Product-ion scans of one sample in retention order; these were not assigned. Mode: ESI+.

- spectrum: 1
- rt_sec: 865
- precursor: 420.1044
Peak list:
197.0251=114 202.1309=125
209.1355=114 210.0020=142
253.9845=304 265.8831=135
281.9846=322 283.0814=138
292.0434=152 310.0534=1000
314.8279=183 326.0948=128
333.8264=163 334.8831=118
336.9424=138 348.8233=125
352.8329=152 355.8318=180
370.1790=125 379.8758=118
382.8690=131 398.2725=138

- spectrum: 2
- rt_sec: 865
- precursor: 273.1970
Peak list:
94.0763=176 115.0506=125
129.0717=273 131.9965=144
135.9887=157 148.9583=264
151.9856=130 157.1047=130
170.1035=144 170.1933=125
182.1092=139 220.8853=162
225.1396=176 233.8963=139
236.8810=227 248.9121=130
249.9082=167 251.9093=222
255.1113=130 255.1746=1000
255.2360=134 256.1794=370

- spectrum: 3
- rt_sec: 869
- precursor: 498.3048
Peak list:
88.0400=75 98.9830=31
106.0516=81 155.0110=87
173.0245=39 260.0563=95
313.2757=1000 313.3175=65
313.3273=59 314.2765=201
326.2690=57 393.2419=228
393.2663=54 393.2902=45
394.2435=46 480.2794=81

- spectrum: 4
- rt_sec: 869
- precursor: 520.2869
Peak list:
125.0046=387 167.1258=252
184.0760=348 189.9950=336
195.0022=445 203.0504=200
207.9970=387 209.8745=400
228.9131=219 235.1764=200
302.1489=239 313.2779=400
360.1543=207 390.8229=207
403.0434=207 432.7451=303
433.2389=1000 434.2167=265
434.2387=355 439.7383=284
466.7990=200 472.0394=200

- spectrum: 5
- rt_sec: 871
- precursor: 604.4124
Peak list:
87.0448=101 121.0646=84
163.0767=232 163.1010=35
164.0793=34 177.1289=1000
178.1320=127 207.1033=293
208.1035=47 217.1232=84
219.1397=155 220.1434=34
263.1665=630 264.1677=147
475.2370=172 476.2426=53
531.3016=98

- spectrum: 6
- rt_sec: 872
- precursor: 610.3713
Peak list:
98.9942=87 123.1198=82
140.0676=84 175.0849=100
184.0723=129 191.1540=87
221.1425=108 240.0966=84
286.0148=87 337.2803=1000
355.0739=153 397.3545=105
455.1773=92 478.8420=82
484.2605=82 485.5617=82
542.2160=82 578.2306=82
591.9420=84 607.3032=92
608.3243=113 608.4714=124

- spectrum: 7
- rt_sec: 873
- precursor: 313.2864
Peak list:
84.0794=311 95.0490=1000
119.0586=322 127.0731=311
139.0549=322 143.9642=344
152.9800=322 153.9699=311
170.0596=322 173.1337=367
197.0724=322 211.8763=411
217.1992=389 223.0359=433
238.8769=611 248.9146=322
249.8864=311 272.9714=333
279.1979=356 280.2400=300
282.2372=311 288.9055=556

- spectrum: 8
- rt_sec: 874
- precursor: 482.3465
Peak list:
83.0871=49 89.0611=48
95.0872=63 98.9896=62
208.0235=53 216.0624=114
225.0110=51 227.1978=49
241.0630=54 283.1695=117
284.1719=57 310.3143=240
341.2062=57 341.2535=74
341.2707=77 341.3046=1000
341.3507=97 341.3751=49
342.3093=111 413.7439=62
421.2794=145 464.3126=257

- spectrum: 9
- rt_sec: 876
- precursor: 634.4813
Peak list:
89.0611=774 97.1025=405
175.0971=405 191.0017=393
204.0595=405 247.2039=715
284.7374=417 286.8724=369
291.2307=607 302.1476=381
308.7209=476 313.2805=369
314.3571=464 359.1760=357
393.7548=357 419.7032=405
492.3792=464 549.7598=393
599.4293=429 600.3592=393
617.4122=691 617.4348=1000

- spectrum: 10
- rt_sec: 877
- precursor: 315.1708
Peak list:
105.0407=611 117.9637=870
121.1017=648 125.9676=500
129.1071=629 132.9992=537
133.9737=518 169.1187=574
183.1069=555 185.0093=537
203.8824=611 228.8923=611
235.9165=537 246.0368=574
256.8889=1000 259.0927=518
269.9171=982 277.9077=629
292.9140=666 294.0128=611
312.3627=574 312.8201=574

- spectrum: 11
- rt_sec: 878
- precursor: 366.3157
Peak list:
86.0626=1000 87.0487=144
104.0687=252 139.0820=158
149.0297=144 149.0390=158
167.0348=144 177.0573=158
178.1222=183 195.1209=292
219.1165=153 226.9002=144
227.1263=178 236.8766=218
236.8844=243 245.2331=158
271.2139=277 299.8689=149
302.8478=149 315.8245=183
323.8237=153 339.2026=153

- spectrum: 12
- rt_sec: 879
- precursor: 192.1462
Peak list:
79.0599=64 81.0624=70
89.0366=125 90.0462=64
102.0917=70 103.0529=87
103.0700=101 105.0696=432
106.0708=75 107.0525=307
121.9624=70 123.0366=81
133.0670=110 134.0499=81
135.0455=1000 135.0905=72
135.1040=130 149.9299=81
161.0647=72 173.0974=70
174.1423=104 190.1479=78

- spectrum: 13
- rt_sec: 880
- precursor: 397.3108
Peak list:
100.0801=192 115.9605=210
171.1113=151 184.9073=142
190.9064=151 191.1033=151
193.0041=142 227.2070=151
234.9136=242 279.0471=146
308.8150=146 314.8866=151
332.8384=173 333.8353=160
351.8393=1000 351.8831=251
352.8388=365 353.8419=187
353.8663=155 367.2071=183
371.8333=297 395.3261=215

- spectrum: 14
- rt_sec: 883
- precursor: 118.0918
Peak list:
75.9309=636 76.9333=1000
103.0653=614 113.9385=227
114.1559=136

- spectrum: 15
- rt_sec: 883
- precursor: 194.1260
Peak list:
81.0301=95 89.0351=81
89.0611=68 91.0191=68
105.0701=375 105.1238=32
106.0409=68 106.0819=63
106.9350=68 107.0495=747
107.0594=195 107.0759=66
108.0507=81 133.0658=266
135.0454=1000 135.0905=56
135.9299=76 135.9691=68
136.0464=122 177.1082=46
177.1347=32 192.1352=78

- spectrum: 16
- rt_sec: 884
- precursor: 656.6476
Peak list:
133.0857=114 175.1153=114
188.1143=107 252.2688=260
264.2718=654 265.2545=114
281.9853=107 282.2765=818
282.2817=1000 283.3262=110
310.2343=107 315.2290=110
330.9532=110 348.9964=121
425.9610=110 488.9036=107
546.8098=125 613.5855=114
620.5959=178 638.5997=114
638.6245=548 639.6268=167

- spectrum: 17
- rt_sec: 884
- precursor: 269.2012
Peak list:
107.0823=54 115.9654=54
142.0774=72 143.0860=103
153.0690=49 155.0793=85
171.0838=581 179.0858=49
185.0957=67 188.1164=54
189.8399=62 197.1089=59
213.1263=1000 213.1533=156
214.1314=113 226.1353=90
227.1427=498 228.1555=118
239.1416=54 241.9926=69
254.1611=52 264.2010=51

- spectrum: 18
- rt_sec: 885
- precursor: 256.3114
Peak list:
115.9638=239 130.9925=230
133.9778=1000 135.9781=257
138.9791=257 144.1792=505
147.9571=239 149.1007=257
171.9353=257 175.0059=283
176.1297=266 180.1464=310
185.1488=363 210.8814=257
228.8969=345 233.9245=292
244.9072=239 251.8941=292
251.9103=469 252.9173=239
253.8976=230 254.0635=248

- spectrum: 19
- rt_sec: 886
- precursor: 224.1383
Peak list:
81.0734=103 90.0433=125
91.0549=210 91.1229=122
93.0701=550 105.0478=199
107.0490=111 121.0679=184
122.0690=107 132.9623=240
143.9605=125 148.9593=122
155.9758=236 165.0567=1000
171.9754=111 177.9486=118
177.9597=314 179.9780=114
179.9895=151 187.9604=188
187.9757=125 200.9734=188

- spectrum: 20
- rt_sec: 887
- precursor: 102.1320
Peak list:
71.9767=600 72.6327=600
79.8404=1000 89.3358=700

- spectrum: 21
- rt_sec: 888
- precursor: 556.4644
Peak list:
89.0605=136 139.1542=65
181.0908=59 205.2026=61
227.2024=63 230.8977=63
274.9012=86 296.9574=84
301.0125=67 322.8356=63
327.2057=112 371.2287=1000
372.2214=100 387.2179=63
400.8062=73 490.0687=61
497.1565=67 510.9898=118
539.4145=151 540.4113=110
553.4055=96 554.4297=84

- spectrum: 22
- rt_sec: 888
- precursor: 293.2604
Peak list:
79.0626=139 81.0698=626
82.0619=143 93.0685=252
95.0851=1000 109.1003=214
121.0226=147 137.1355=227
149.0251=508 149.0972=248
159.1191=202 161.1339=240
174.1393=260 177.1306=252
177.1623=160 179.1411=160
223.1742=286 228.8992=143
261.2087=206 261.2238=206
270.9869=248 275.2370=227

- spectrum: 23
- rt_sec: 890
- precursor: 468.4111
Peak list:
89.0569=271 118.0901=63
133.0822=132 177.1164=69
186.9069=69 203.1159=67
219.1234=72 233.1175=72
283.1752=1000 283.2236=134
284.2314=67 321.8462=65
339.9897=74 347.8391=67
385.1843=69 423.0310=69
430.7738=78 431.3109=65
451.3512=107 451.3678=123
451.3941=89 452.3712=116

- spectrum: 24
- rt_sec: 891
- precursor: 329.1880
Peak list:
102.9582=276 113.0594=214
114.0938=283 137.1301=207
151.1489=207 159.9844=234
195.1239=248 235.9001=345
239.0375=221 243.9810=262
248.9219=221 259.0065=207
265.8868=352 272.1071=207
275.1077=234 281.9049=717
286.9373=214 312.1937=283
313.2020=324 316.1701=207
327.2334=1000 327.3115=255

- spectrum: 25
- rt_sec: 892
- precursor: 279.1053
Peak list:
81.0334=32 121.0295=135
125.0586=46 133.0212=44
136.0941=32 149.0240=1000
150.0275=67 154.0782=71
168.0336=45 171.0352=32
173.0491=64 183.0362=82
201.0453=90 219.0590=399
219.0827=90 261.1394=33
277.2574=31

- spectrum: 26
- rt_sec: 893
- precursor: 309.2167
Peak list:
121.0296=161 121.0408=60
149.0239=1000 150.0281=210
167.0346=92

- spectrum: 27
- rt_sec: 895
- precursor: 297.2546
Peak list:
97.0971=356 133.1016=235
141.1277=258 184.8823=189
188.1878=182 194.0711=212
195.0961=288 211.1115=364
225.0386=182 227.0732=227
229.1402=280 230.8768=197
231.9526=205 235.2399=182
254.0587=250 258.1523=205
261.2161=212 269.9071=197
273.0853=174 275.9132=235
277.9869=212 297.2564=1000

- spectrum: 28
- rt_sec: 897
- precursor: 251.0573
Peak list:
102.9473=225 104.1092=232
107.0553=199 109.1019=291
115.9687=179 121.0630=225
150.0968=219 152.0618=1000
153.0725=914 153.0754=960
153.1126=179 154.9688=185
170.0876=258 177.0349=212
194.0967=199 196.9703=285
220.0330=199 232.9749=238
233.0354=483 234.0369=212
238.0705=199 241.9846=696

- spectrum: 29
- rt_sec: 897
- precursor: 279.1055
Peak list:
91.0540=36 93.0372=43
111.0803=39 121.0281=74
121.0411=35 149.0241=1000
149.1075=44 153.0709=33
167.0327=44 171.0359=38
173.0636=34 183.0384=80
190.0572=35 201.0421=39
219.0597=291 220.0626=31

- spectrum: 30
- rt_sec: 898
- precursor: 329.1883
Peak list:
99.0795=475 101.0719=525
119.9941=458 123.1181=475
169.0490=525 169.0629=458
177.1123=492 183.0780=508
183.1152=458 209.1909=441
224.0706=525 226.2320=627
242.0766=441 253.9294=458
257.1817=492 277.2090=610
281.9055=898 284.2081=593
285.2155=576 303.1703=559
327.0465=525 327.2329=1000
